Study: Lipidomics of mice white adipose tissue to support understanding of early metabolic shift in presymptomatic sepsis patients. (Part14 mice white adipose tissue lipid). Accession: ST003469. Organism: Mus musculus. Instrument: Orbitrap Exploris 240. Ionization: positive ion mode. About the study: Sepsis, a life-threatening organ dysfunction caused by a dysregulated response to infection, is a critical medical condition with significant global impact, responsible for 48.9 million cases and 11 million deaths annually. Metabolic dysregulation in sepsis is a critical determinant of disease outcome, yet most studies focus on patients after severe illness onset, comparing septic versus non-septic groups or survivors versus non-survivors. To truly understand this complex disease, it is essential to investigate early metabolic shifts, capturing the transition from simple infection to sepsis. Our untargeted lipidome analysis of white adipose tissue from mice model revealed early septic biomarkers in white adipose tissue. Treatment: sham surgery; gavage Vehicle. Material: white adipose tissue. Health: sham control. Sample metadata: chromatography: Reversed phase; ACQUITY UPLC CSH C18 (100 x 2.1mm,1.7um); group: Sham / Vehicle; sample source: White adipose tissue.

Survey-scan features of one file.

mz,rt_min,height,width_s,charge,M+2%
359.028,12.62,2.8e5,9,-,-
640.588,12.62,2.4e5,12,-,-
549.487,12.63,1.1e6,11,1,9
626.572,12.63,5.7e5,10,1,-
815.213,12.63,5.5e5,9,-,-
940.284,12.63,4.2e5,10,1,-
567.498,12.63,4.0e5,10,1,-
939.285,12.63,3.4e5,10,-,-
640.499,12.63,3.1e5,10,-,-
915.228,12.63,2.9e5,12,1,-
313.274,12.63,2.5e5,10,-,-
634.541,12.64,1.1e6,12,-,-
1048.200,12.64,3.2e5,12,-,-
934.341,12.65,9.8e5,10,-,-
1100.266,12.65,7.9e5,11,1,102
728.559,12.66,1.2e6,12,1,-
1044.204,12.66,9.7e5,12,1,89
639.496,12.66,6.9e5,11,-,-
355.070,12.66,5.0e5,12,1,22
892.183,12.66,4.9e5,11,1,-
299.062,12.66,4.9e5,14,-,-
816.215,12.66,4.2e5,10,1,37
1047.204,12.67,5.9e5,12,-,-
635.544,12.67,5.1e5,10,-,-
892.206,12.67,4.4e5,10,-,-
919.310,12.67,3.4e5,10,-,-
203.081,12.67,2.6e5,14,-,-
920.330,12.68,3.2e6,11,1,71
933.324,12.68,6.1e5,12,-,-
936.343,12.68,5.7e5,11,-,-
1073.236,12.68,4.8e5,5,1,45
350.892,12.68,2.4e5,113,-,-
655.467,12.69,4.5e5,10,-,-
914.232,12.69,3.8e5,14,-,-
1072.235,12.69,2.8e5,11,-,-
759.571,12.70,2.8e5,16,-,-
776.232,12.72,2.4e5,75,-,-
754.574,12.73,2.3e5,13,-,-
810.598,12.74,6.3e5,15,1,-
785.653,12.75,1.9e6,14,1,14
791.626,12.75,6.0e5,15,-,-
758.569,12.76,5.0e5,13,-,-
964.301,12.78,1.4e6,12,1,-
707.501,12.79,3.1e5,12,-,-
686.572,12.80,9.3e5,12,1,-
691.528,12.80,4.5e5,12,1,-
282.905,12.80,2.6e5,28,-,-
714.603,12.80,2.4e5,12,1,-
1007.166,12.86,4.9e5,11,1,-
990.187,12.86,2.5e5,7,-,-
682.488,12.87,4.0e5,16,-,-
991.183,12.87,3.2e5,9,-,-
818.279,12.89,1.3e6,12,1,61
741.195,12.90,1.3e6,11,1,53
661.559,12.90,1.2e6,15,-,-
702.601,12.90,3.1e5,16,1,-
665.510,12.91,1.3e6,15,1,-
688.586,12.95,7.0e5,14,1,-
660.556,12.96,2.7e6,15,-,-
681.484,12.96,9.6e5,15,-,-
662.566,12.96,3.8e5,28,-,-
796.585,12.98,9.7e5,12,-,-
668.263,13.01,3.3e5,9,1,-
639.639,13.06,3.4e5,7,1,-
566.551,13.07,9.2e5,8,1,-
548.540,13.07,5.4e5,8,1,-
1017.265,13.07,4.3e5,5,-,-
1005.167,13.08,6.9e5,5,1,94
990.188,13.08,4.6e5,3,-,-
588.532,13.08,3.1e5,7,-,-
697.480,13.09,7.7e5,5,1,-
991.185,13.09,5.2e5,5,1,-
1012.267,13.10,2.7e6,7,1,93
1026.282,13.10,1.4e6,6,1,100
681.511,13.10,1.2e6,5,1,-
718.599,13.10,9.7e5,5,1,-
848.516,13.10,2.8e5,7,-,-
728.619,13.10,2.5e5,3,-,-
704.583,13.11,1.4e6,6,1,14
708.512,13.11,1.2e6,10,1,13
968.210,13.11,9.6e5,6,1,-
732.614,13.11,9.6e5,6,1,-
691.528,13.11,9.3e5,6,1,-
1072.234,13.11,8.9e5,4,1,86
967.211,13.11,8.5e5,6,-,-
722.528,13.11,7.7e5,8,1,-
1086.248,13.11,5.6e5,3,1,94
707.498,13.11,4.0e5,5,-,-
971.206,13.11,3.3e5,6,-,-
1177.294,13.11,2.3e5,5,-,-
1104.264,13.12,1.2e6,5,1,-
468.389,13.12,3.9e5,8,-,-
864.645,13.12,3.3e5,7,-,-
701.526,13.12,3.1e5,4,-,-
1149.308,13.12,3.1e5,4,-,-
1164.285,13.12,2.8e5,3,-,-
731.535,13.12,2.6e5,4,-,-
533.280,13.12,2.5e5,3,-,-
908.238,13.13,2.0e6,5,1,73
1192.316,13.13,1.6e6,7,1,-
311.258,13.13,6.0e5,4,-,-
452.395,13.13,3.2e5,7,-,-
781.578,13.13,2.9e5,5,-,-
666.603,13.14,2.8e6,5,1,-
1058.258,13.14,8.6e5,5,-,-
812.671,13.14,7.9e5,8,-,-
1119.224,13.14,5.6e5,3,-,-
752.560,13.14,4.8e5,4,-,-
730.576,13.14,4.3e5,3,-,-
772.566,13.14,4.2e5,4,-,-
304.300,13.14,3.9e5,11,-,-
1313.250,13.14,3.7e5,3,-,-
677.467,13.15,2.1e6,6,1,-
654.547,13.15,1.2e6,3,-,-
1000.289,13.15,1.2e6,18,-,-
1203.046,13.15,1.0e6,3,-,-
1060.256,13.15,8.9e5,5,1,-
684.486,13.15,5.3e5,3,-,-
496.420,13.15,5.2e5,3,-,-
857.840,13.15,4.8e5,3,-,-
611.569,13.16,2.4e6,3,-,-
785.653,13.16,2.0e6,5,-,-
651.146,13.16,1.4e6,3,-,-
1254.188,13.16,1.0e6,3,1,-
331.284,13.16,8.4e5,3,-,-
624.556,13.16,8.3e5,4,-,-
510.523,13.16,6.6e5,3,-,-
482.405,13.16,5.1e5,8,-,-
263.237,13.17,2.6e6,4,-,-
998.289,13.17,1.5e6,5,-,-
1269.975,13.17,1.2e6,3,-,-
1224.982,13.17,8.3e5,3,-,-
1253.283,13.17,8.2e5,3,-,-
706.484,13.17,6.4e5,4,-,-
745.453,13.19,1.2e6,3,-,-
1198.218,13.20,2.3e6,3,-,-
371.101,13.20,1.9e6,7,-,-
779.575,13.20,1.8e6,4,-,-
285.009,13.21,2.3e6,4,-,-
268.331,13.21,1.6e6,4,-,-
227.449,13.21,1.5e6,7,-,-
225.043,13.21,1.4e6,3,-,-
268.581,13.21,1.4e6,4,-,-
429.089,13.21,1.4e6,4,-,-
745.548,13.21,1.3e6,4,-,-
268.073,13.21,1.1e6,3,-,-
445.120,13.21,1.0e6,5,-,-
268.081,13.22,1.6e6,3,-,-
227.452,13.22,1.3e6,7,-,-
308.025,13.22,1.1e6,3,-,-
999.291,13.24,1.7e6,12,-,-
732.498,13.25,1.3e6,4,-,-
389.397,13.25,8.1e5,22,-,-
779.239,13.26,1.7e6,5,-,-
624.237,13.26,1.5e6,5,-,-
998.288,13.26,1.5e6,5,-,-
772.584,13.27,1.6e6,5,-,-
650.571,13.27,1.5e6,3,-,-
789.081,13.27,1.5e6,5,-,-
526.432,13.27,6.7e5,6,-,-
482.405,13.27,5.5e5,9,-,-
703.483,13.28,2.3e6,5,1,-
1198.217,13.28,2.1e6,14,-,-
814.098,13.28,1.4e6,4,-,-
799.669,13.29,3.1e6,4,1,-
1048.202,13.29,2.2e6,15,-,-
758.226,13.29,2.0e6,2,-,-
1296.344,13.29,1.8e6,3,1,-
795.586,13.29,1.3e6,5,-,-
709.500,13.29,1.0e6,4,-,-
771.469,13.29,6.6e5,3,-,-
1298.344,13.31,2.2e6,3,-,-
1252.283,13.31,2.0e6,16,-,-
868.637,13.31,8.6e5,4,-,-
1354.406,13.31,8.4e5,4,1,-
774.458,13.31,8.0e5,5,-,-
799.595,13.31,7.9e5,6,-,-
757.892,13.31,7.8e5,4,-,-
794.086,13.31,6.6e5,5,-,-
827.107,13.31,6.0e5,3,2,-
774.253,13.32,2.8e6,3,1,78
1013.267,13.32,1.3e6,10,1,-
766.235,13.32,1.1e6,2,-,-
1224.324,13.32,9.6e5,5,1,44
813.975,13.32,8.7e5,3,-,-
811.602,13.32,8.0e5,7,-,-
788.799,13.32,7.2e5,3,-,-
616.500,13.32,6.5e5,3,-,-
927.689,13.32,5.1e5,8,-,-
846.745,13.32,5.1e5,5,-,-
852.501,13.32,4.6e5,5,-,-
850.374,13.32,4.4e5,5,-,-
806.597,13.33,1.2e6,6,-,-
660.556,13.33,8.6e5,3,-,-
792.028,13.33,8.0e5,3,-,-
1222.325,13.33,7.7e5,3,1,-
788.578,13.33,7.4e5,5,-,-
950.704,13.33,6.0e5,5,-,-
665.513,13.33,5.9e5,3,-,-
805.037,13.33,5.9e5,4,-,-
743.549,13.33,5.8e5,5,-,-
781.576,13.33,5.5e5,5,-,-
813.684,13.33,5.4e5,3,-,-
836.615,13.33,4.8e5,5,-,-
775.575,13.33,4.5e5,12,-,-
782.465,13.33,4.5e5,4,-,-
950.908,13.33,4.4e5,7,-,-
1184.125,13.33,4.3e5,3,-,-
831.694,13.34,1.1e6,5,1,-
792.136,13.34,5.4e5,5,-,-
762.562,13.34,4.9e5,4,3,-
1155.109,13.34,4.5e5,3,-,-
798.476,13.34,4.1e5,5,-,-
848.624,13.35,7.5e5,4,-,-
777.460,13.35,6.7e5,5,-,-
837.619,13.35,5.4e5,5,1,-
805.268,13.35,4.9e5,5,-,-
828.610,13.35,4.6e5,3,-,-
974.124,13.35,4.4e5,5,-,-
840.617,13.35,4.2e5,5,-,-
819.488,13.35,4.2e5,3,-,-
1198.888,13.35,4.2e5,7,-,-
785.466,13.35,3.8e5,5,-,-
784.580,13.35,3.7e5,4,-,-
962.316,13.36,6.9e5,3,-,-
824.278,13.36,6.0e5,6,-,-
837.500,13.36,5.0e5,4,-,-
780.576,13.36,4.7e5,3,-,-
1212.895,13.36,4.4e5,7,-,-
765.900,13.36,3.8e5,6,-,-
1002.288,13.36,3.2e5,3,-,-
704.619,13.37,1.2e6,5,1,-
669.535,13.37,6.2e5,3,-,-
713.590,13.37,4.3e5,3,-,-
997.542,13.37,3.9e5,6,-,-
1213.398,13.37,3.0e5,3,-,-
724.535,13.37,2.9e5,12,-,-
605.585,13.38,1.3e6,4,1,-
717.542,13.38,8.9e5,5,-,-
973.721,13.38,6.0e5,7,-,-
833.615,13.38,5.9e5,5,1,86
814.597,13.38,5.7e5,7,3,-
985.732,13.38,5.3e5,4,-,-
974.326,13.38,4.4e5,7,-,-
853.634,13.38,4.3e5,3,-,-
844.703,13.38,4.2e5,4,-,-
1227.406,13.38,4.2e5,5,-,-
997.341,13.38,4.1e5,5,-,-
822.822,13.38,4.0e5,5,-,-
1008.747,13.38,3.9e5,9,-,-
1310.251,13.38,3.1e5,9,1,106
757.560,13.38,2.6e5,7,-,-
1241.916,13.38,2.5e5,7,-,-
1250.283,13.39,1.8e6,15,1,-
686.572,13.39,1.4e6,4,1,-
892.299,13.39,1.2e6,4,1,73
793.592,13.39,1.2e6,5,1,30
788.640,13.39,8.9e5,5,1,-
964.301,13.39,8.5e5,3,1,-
691.528,13.39,8.2e5,4,1,-
1027.180,13.39,5.9e5,5,1,-
570.547,13.39,5.7e5,3,-,-
1256.187,13.39,5.6e5,8,1,-
997.140,13.39,4.7e5,3,-,-
707.500,13.39,4.4e5,3,-,-
626.513,13.39,4.2e5,3,-,-
776.235,13.39,3.0e5,12,-,-
1254.190,13.39,2.4e5,8,1,-
565.567,13.40,2.8e6,5,1,-
603.496,13.40,2.6e6,4,1,-
638.656,13.40,2.5e6,5,1,-
598.541,13.40,2.4e6,4,1,-
619.470,13.40,8.9e5,4,-,-
624.641,13.40,4.8e5,4,-,-
1020.357,13.40,4.6e5,6,-,-
1223.248,13.40,4.0e5,8,1,-
879.650,13.40,3.9e5,5,-,-
587.549,13.40,3.8e5,5,-,-
962.715,13.40,3.5e5,3,-,-
964.708,13.40,3.4e5,3,-,-
1067.791,13.40,2.2e5,5,3,-
1162.284,13.41,1.0e6,5,1,94
368.425,13.41,6.5e5,18,-,-
844.643,13.41,6.4e5,3,-,-
610.625,13.41,6.2e5,8,-,-
1031.967,13.41,5.6e5,5,-,-
563.503,13.41,4.5e5,3,-,-
1020.557,13.41,4.4e5,3,-,-
1132.274,13.41,4.3e5,7,-,-
640.588,13.41,4.2e5,7,-,-
848.508,13.41,3.8e5,12,-,-
862.976,13.41,3.7e5,5,-,-
228.105,13.41,2.9e5,10,-,-
1285.449,13.41,2.6e5,3,-,-
1072.234,13.42,2.8e6,5,1,82
758.222,13.42,2.5e6,4,1,61
802.632,13.42,2.4e6,5,1,-
1086.250,13.42,1.9e6,5,1,91
829.680,13.42,1.5e6,4,1,-
1051.153,13.42,1.3e6,5,1,38
1050.151,13.42,1.1e6,5,-,-
1049.154,13.42,8.1e5,5,-,-
1065.133,13.42,6.4e5,5,1,95
1029.179,13.42,5.6e5,5,1,-
665.461,13.42,4.7e5,18,-,-
1043.776,13.42,4.3e5,4,-,-
1043.573,13.42,3.9e5,5,-,-
1043.976,13.42,3.4e5,5,-,-
758.855,13.42,3.3e5,5,-,-
1256.680,13.42,3.3e5,6,2,-
937.128,13.42,3.2e5,3,-,-
773.585,13.42,2.9e5,6,-,-
1197.220,13.44,2.6e6,29,-,-
748.621,13.44,9.2e5,5,1,-
1199.220,13.44,7.1e5,14,1,-
882.490,13.44,5.2e5,4,-,-
1055.182,13.44,4.3e5,4,-,-
750.705,13.44,3.7e5,5,-,-
821.651,13.44,3.6e5,5,1,-
1055.384,13.44,3.4e5,5,-,-
1238.264,13.44,3.2e5,13,-,-
863.312,13.44,2.9e5,7,-,-
371.240,13.44,2.5e5,10,-,-
683.501,13.45,2.8e6,4,1,16
744.206,13.45,2.1e6,4,1,61
780.591,13.45,1.8e6,5,1,-
690.603,13.45,1.3e6,5,1,-
804.593,13.45,1.1e6,5,1,-
1055.586,13.45,3.8e5,5,-,-
758.999,13.45,3.0e5,4,-,-
1067.392,13.45,2.8e5,5,-,-
1067.194,13.45,2.8e5,3,-,-
902.006,13.45,2.6e5,5,-,-
1032.366,13.45,2.4e5,5,-,-
891.997,13.45,2.4e5,5,-,-
1226.324,13.45,2.3e5,3,-,-
1078.400,13.46,4.4e5,3,-,-
803.667,13.46,4.1e5,3,1,-
1078.800,13.46,3.9e5,3,-,-
750.849,13.46,3.8e5,3,-,-
818.194,13.46,3.6e5,3,-,-
1078.600,13.46,3.3e5,4,-,-
1329.224,13.46,3.0e5,3,-,-
1314.720,13.46,2.8e5,4,-,-
1328.981,13.46,2.6e5,5,-,-
1343.744,13.46,2.3e5,4,2,-
625.560,13.47,2.8e6,4,1,-
645.486,13.47,1.9e6,4,1,13
644.562,13.47,1.0e6,4,-,-
649.517,13.47,9.6e5,3,1,-
970.298,13.47,7.3e5,4,-,-
627.536,13.47,7.1e5,5,1,-
666.605,13.47,7.1e5,4,1,-
652.588,13.47,5.6e5,5,1,-
589.519,13.47,4.8e5,9,1,-
665.492,13.47,4.6e5,5,-,-
1066.793,13.47,4.3e5,3,-,-
891.211,13.47,3.5e5,3,-,-
1090.009,13.47,3.3e5,5,-,-
921.352,13.47,3.1e5,5,-,-
1372.512,13.47,2.8e5,5,-,-
792.022,13.47,2.4e5,6,-,-
921.185,13.48,4.0e5,5,-,-
901.672,13.48,2.9e5,4,-,-
690.567,13.49,7.4e5,4,1,-
695.524,13.49,3.7e5,4,-,-
710.519,13.49,3.4e5,16,-,-
852.266,13.49,3.0e5,5,-,-
774.636,13.50,4.9e5,6,1,-
288.922,13.50,4.4e5,16,-,-
1102.016,13.50,3.4e5,3,-,-
792.306,13.50,3.0e5,3,-,-
1066.591,13.50,2.8e5,6,-,-
718.606,13.50,2.5e5,4,-,-
361.366,13.50,2.3e5,10,-,-
1136.843,13.50,2.3e5,5,-,-
991.187,13.51,2.6e6,4,1,38
1005.166,13.51,2.4e6,4,1,88
990.182,13.51,2.2e6,4,-,-
989.188,13.51,2.1e6,4,-,-
1176.291,13.51,9.4e5,6,1,81
1084.344,13.51,6.6e5,6,1,89
1141.202,13.51,5.5e5,3,1,-
877.160,13.51,5.3e5,5,1,-
626.535,13.51,5.0e5,4,-,-
1140.207,13.51,4.4e5,4,-,-
1174.287,13.51,3.6e5,7,-,-
1025.263,13.51,3.3e5,5,-,-
537.535,13.51,3.3e5,12,-,-
1113.224,13.51,3.2e5,3,-,-
1156.183,13.51,3.0e5,5,1,84
1010.250,13.51,3.0e5,5,-,-
554.176,13.51,2.8e5,12,-,-
1160.059,13.51,2.6e5,3,-,-
1124.834,13.51,2.4e5,3,-,-
283.175,13.51,2.4e5,10,-,-
967.212,13.52,1.9e6,3,1,101
1118.223,13.52,7.9e5,5,1,108
1011.251,13.52,4.9e5,4,-,-
802.248,13.52,3.7e5,3,-,-
